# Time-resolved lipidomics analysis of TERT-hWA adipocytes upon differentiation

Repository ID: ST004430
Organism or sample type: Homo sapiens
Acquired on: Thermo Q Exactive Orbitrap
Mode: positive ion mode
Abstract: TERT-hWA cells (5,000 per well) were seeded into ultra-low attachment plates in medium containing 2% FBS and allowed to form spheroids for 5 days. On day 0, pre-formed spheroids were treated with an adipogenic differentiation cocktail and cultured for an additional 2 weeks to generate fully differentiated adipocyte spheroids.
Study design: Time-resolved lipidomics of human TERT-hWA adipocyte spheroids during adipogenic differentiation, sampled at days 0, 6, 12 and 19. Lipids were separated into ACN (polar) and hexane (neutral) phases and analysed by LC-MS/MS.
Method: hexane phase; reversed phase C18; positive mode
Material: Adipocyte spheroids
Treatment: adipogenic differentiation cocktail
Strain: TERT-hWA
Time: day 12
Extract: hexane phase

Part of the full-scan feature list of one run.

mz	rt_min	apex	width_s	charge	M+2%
640.5868	13.40	2.1e5	19	1	-
818.1892	13.40	1.5e5	19	1	66
577.5190	13.40	1.0e5	13	-	-
339.2889	13.40	8.5e4	21	-	-
319.2245	13.40	5.5e4	46	-	-
829.6313	13.44	1.1e5	13	-	-
462.1470	13.44	5.5e4	170	-	-
285.2425	13.44	3.8e4	16	-	-
808.7029	13.49	4.1e5	16	1	18
529.4624	13.49	3.2e5	16	1	-
787.6418	13.49	9.3e4	21	-	-
290.2844	13.49	5.5e4	288	-	-
299.1467	13.49	5.3e4	48	-	-
778.5775	13.49	4.8e4	11	-	-
313.1620	13.49	4.3e4	48	-	-
328.3211	13.49	4.3e4	19	-	-
283.2259	13.49	4.0e4	19	-	-
607.4706	13.53	2.3e5	13	1	-
782.6871	13.53	9.4e4	59	-	-
415.2727	13.53	7.1e4	186	-	-
271.0330	13.53	5.0e4	35	-	-
284.9934	13.53	3.6e4	29	-	-
261.1101	13.58	7.6e4	542	-	-
606.7874	13.58	4.8e4	48	-	-
269.1362	13.58	4.6e4	48	-	-
267.1205	13.58	3.9e4	24	-	-
1058.2764	13.62	6.4e4	11	-	-
409.3313	13.62	5.0e4	16	-	-
272.2223	13.62	4.1e4	46	-	-
378.3581	13.62	4.1e4	43	-	-
726.2866	13.66	1.2e5	13	1	60
744.5279	13.66	8.6e4	11	-	-
749.4824	13.66	7.8e4	11	-	-
778.6556	13.66	4.8e4	16	-	-
267.1579	13.66	4.6e4	186	-	-
450.3580	13.66	4.5e4	35	-	-
429.2613	13.66	4.4e4	27	-	-
863.6742	13.71	4.2e4	21	-	-
272.9443	13.71	3.6e4	13	-	-
711.5531	13.75	3.0e5	19	1	-
